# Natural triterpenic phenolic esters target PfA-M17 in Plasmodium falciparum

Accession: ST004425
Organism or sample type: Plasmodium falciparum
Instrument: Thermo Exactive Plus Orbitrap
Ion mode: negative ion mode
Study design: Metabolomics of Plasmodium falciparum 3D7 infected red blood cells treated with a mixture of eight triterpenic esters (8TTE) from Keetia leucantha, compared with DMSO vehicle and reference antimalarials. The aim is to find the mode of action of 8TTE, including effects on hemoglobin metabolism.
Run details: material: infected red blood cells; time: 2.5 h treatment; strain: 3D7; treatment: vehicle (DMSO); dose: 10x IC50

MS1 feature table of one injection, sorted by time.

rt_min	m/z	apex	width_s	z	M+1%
12.91	147.066	8.2e5	14	1	9
12.95	115.040	7.9e5	11	-	-
12.96	244.192	3.4e6	16	1	15
12.96	117.056	1.6e6	12	1	6
12.96	256.192	1.1e6	11	1	14
12.96	316.115	8.4e5	5	1	14
12.96	131.071	6.9e5	9	-	-
12.96	268.192	5.5e5	20	-	-
12.97	145.087	2.3e6	10	1	9
12.97	290.161	5.3e5	46	-	-
12.98	157.051	7.5e5	6	1	9
12.99	246.062	9.6e5	4	1	11
13.01	633.126	1.0e6	12	-	-
13.04	306.067	3.3e6	7	2	24
13.05	917.221	4.6e6	5	2	76
13.08	275.089	1.3e6	6	1	12
13.10	141.017	2.5e6	6	-	-
13.12	417.199	1.8e6	5	1	18
13.13	202.108	1.8e6	5	-	-
13.14	554.123	1.7e6	6	1	19
13.15	143.071	2.0e6	8	1	8
13.15	289.221	7.0e5	5	-	-
13.16	141.017	3.6e6	29	-	-
13.16	259.130	2.0e6	2	-	-
13.16	265.083	1.5e6	5	1	15
13.16	187.098	7.7e5	6	1	7
13.17	173.082	3.7e6	6	-	-
13.17	191.020	2.9e6	3	-	-
13.17	258.207	2.9e6	5	-	-
13.17	261.134	1.8e6	18	1	13
13.17	217.108	1.1e6	36	-	-
13.17	145.051	9.0e5	9	1	7
13.17	262.130	8.7e5	13	1	14
13.17	263.150	5.4e5	25	1	16
13.18	159.066	3.1e6	10	1	8
13.18	218.140	2.6e6	10	-	-
13.18	244.155	2.2e6	21	-	-
13.18	202.109	1.9e6	8	1	11
13.18	197.079	1.2e6	14	1	9
13.18	158.082	1.0e6	6	1	8
13.18	200.166	9.9e5	31	-	-
13.18	276.199	8.7e5	16	1	13
13.18	112.986	8.2e5	9	-	-
13.18	290.161	6.8e5	10	1	14
13.18	219.087	5.5e5	27	-	-
13.18	238.085	5.2e5	10	-	-
13.21	473.135	5.5e5	6	1	18
13.23	173.082	3.6e6	24	-	-
13.24	382.101	2.7e6	5	1	16
13.25	233.103	3.3e6	11	-	-
13.25	129.019	3.1e6	6	1	5
13.25	218.140	2.3e6	12	-	-
13.25	174.957	2.0e6	11	-	-
13.25	205.035	9.1e5	5	1	8
13.26	161.082	2.2e6	3	-	-
13.27	376.043	6.3e5	5	1	11
13.28	417.163	1.3e6	7	1	20
13.28	217.016	5.0e5	12	-	-
13.29	177.077	1.4e6	21	-	-
13.31	373.173	8.2e5	6	1	18
13.31	316.151	6.6e5	5	1	18
13.32	173.009	1.4e6	7	1	7
13.32	111.009	7.3e5	7	-	-
13.35	161.082	3.8e6	9	1	8
13.36	174.957	3.6e6	6	-	-
13.36	190.055	3.5e6	2	1	5
13.36	229.200	3.0e6	15	-	-
13.40	231.014	1.4e6	3	1	9
13.41	115.004	4.9e6	5	1	4
13.41	169.048	2.8e6	8	-	-
13.41	290.215	2.0e6	16	-	-
13.42	386.016	7.0e5	6	1	12
13.43	443.125	1.1e6	6	-	-
13.44	143.071	3.4e6	8	1	8
13.45	242.213	2.6e6	12	1	15
13.45	390.116	4.9e5	7	1	18
13.46	218.140	2.3e6	3	-	-
13.47	244.155	2.5e6	10	1	14
13.47	233.103	2.4e6	12	-	-
13.47	304.177	1.2e6	31	1	15
13.48	228.161	8.6e5	13	1	14
13.48	280.132	6.4e5	14	1	14
13.48	156.103	5.7e5	34	-	-
13.51	248.023	6.0e5	6	-	-
13.53	274.166	1.3e6	23	1	14
13.53	435.119	1.0e6	5	1	17
13.54	429.021	7.8e5	5	1	10
13.55	230.176	1.4e6	20	-	-
13.55	184.985	1.1e6	3	-	-
13.55	260.150	5.0e5	31	-	-
13.56	131.071	4.0e6	8	1	6
13.56	443.125	1.2e6	5	1	19
13.57	399.010	1.6e6	4	1	8
13.57	246.017	6.2e5	6	1	9
13.58	273.002	5.1e5	4	-	-
13.59	368.999	4.5e6	3	1	7
13.59	232.155	2.8e6	7	1	11
13.59	202.036	1.7e6	5	1	9
13.59	461.011	6.6e5	3	1	11
13.59	360.971	5.5e5	3	-	-
13.60	604.070	4.1e6	4	1	16
13.60	524.982	2.2e6	3	1	10
13.60	678.985	7.1e5	3	-	-
13.60	284.911	6.3e5	3	-	-
13.60	377.013	5.5e5	3	-	-
13.60	437.168	4.7e5	4	-	-
13.61	274.981	2.7e6	5	1	5
13.61	308.978	1.1e6	5	-	-
13.61	377.086	7.9e5	5	-	-
13.61	751.041	7.6e5	3	-	-
13.61	418.040	7.1e5	3	-	-
13.62	210.982	1.1e6	5	-	-
13.62	544.964	7.8e5	3	-	-
13.62	780.034	6.0e5	4	-	-
13.62	741.012	4.5e6	6	1	19
13.62	690.917	1.9e6	4	1	15
13.62	374.879	9.9e5	11	-	-
13.63	916.976	1.1e6	5	1	23
13.63	712.878	7.6e5	4	-	-
13.63	866.881	6.3e5	3	-	-
13.63	282.020	5.1e5	6	-	-
13.63	546.943	4.9e5	4	-	-
13.64	536.914	4.9e6	5	1	7
13.64	290.968	1.4e6	6	-	-
13.64	141.092	1.2e6	2	-	-
13.64	466.932	7.9e5	6	-	-
13.64	186.935	6.9e5	7	-	-
13.65	303.083	8.1e5	6	1	18
13.65	174.980	8.0e5	7	-	-
13.65	174.934	7.8e5	10	-	-
13.65	359.002	7.1e5	3	-	-
13.65	897.894	6.6e5	5	1	28
13.65	302.045	6.4e5	10	-	-
13.66	484.063	1.6e6	4	1	12
13.66	354.984	9.6e5	4	-	-
13.66	111.009	9.0e5	3	-	-
13.66	809.913	5.3e5	5	-	-
13.67	168.991	4.4e6	4	1	4
13.67	133.014	8.7e5	2	-	-
13.67	651.412	6.4e5	10	-	-
13.68	127.583	2.2e6	10	-	-
13.68	966.794	1.5e6	5	1	13
13.68	302.534	1.5e6	6	2	25
13.68	943.388	8.7e5	5	1	19
13.68	534.871	7.8e5	9	-	-
13.68	739.394	7.8e5	10	-	-
13.68	520.919	6.3e5	5	-	-
13.69	344.955	3.6e6	5	1	3
13.69	649.998	2.3e6	5	1	14
13.69	358.906	1.8e6	10	-	-
13.69	200.953	1.7e6	16	-	-
13.69	782.038	1.5e6	6	1	24
13.69	986.404	1.1e6	6	1	22
13.69	827.376	1.0e6	10	1	13
13.69	915.357	6.8e5	7	1	22
13.69	189.077	6.5e5	4	-	-
13.69	274.882	5.6e5	12	-	-
13.69	767.425	5.4e5	7	-	-
13.69	830.426	5.2e5	6	-	-
13.69	204.999	5.1e5	7	-	-
13.69	214.969	4.8e5	9	-	-
13.70	247.065	4.3e6	3	1	4
13.70	614.867	3.2e6	9	-	-
13.70	898.422	1.6e6	6	1	23
13.70	228.051	1.2e6	2	1	13
13.70	703.351	8.3e5	8	-	-
13.70	174.627	7.4e5	5	-	-
13.70	791.332	5.9e5	9	2	121
13.70	810.942	5.6e5	6	-	-
13.71	742.069	3.3e6	7	1	27
13.71	174.893	1.3e6	7	-	-
13.71	154.999	1.1e6	4	-	-
13.71	129.019	9.2e5	7	-	-
13.71	855.407	8.4e5	7	-	-
13.71	259.057	7.6e5	6	-	-
13.72	174.960	4.5e6	9	-	-
13.72	918.032	2.0e6	7	1	28
13.72	111.009	1.9e6	6	1	5
13.72	141.092	1.7e6	6	-	-
13.72	810.441	1.6e6	5	1	16
13.72	350.930	1.5e6	7	-	-
13.72	579.796	1.3e6	11	-	-
13.72	704.853	1.0e6	9	-	-
13.72	641.323	8.0e5	11	-	-
13.72	480.043	7.3e5	6	-	-
13.72	898.923	5.2e5	6	2	72
13.72	986.906	5.1e5	6	-	-
13.72	526.902	4.7e5	7	-	-
13.73	201.412	1.9e6	10	-	-
13.73	348.974	1.0e6	7	1	11
13.73	174.973	9.8e5	10	-	-
13.73	320.978	9.3e5	7	-	-
13.73	174.970	8.4e5	11	-	-
13.73	526.868	7.6e5	4	-	-
13.73	755.760	7.0e5	11	-	-
13.73	174.989	6.1e5	7	-	-
13.73	493.063	5.9e5	6	1	21
13.73	174.938	5.8e5	4	-	-
13.73	224.023	5.3e5	7	-	-
13.74	289.068	1.4e6	12	1	15
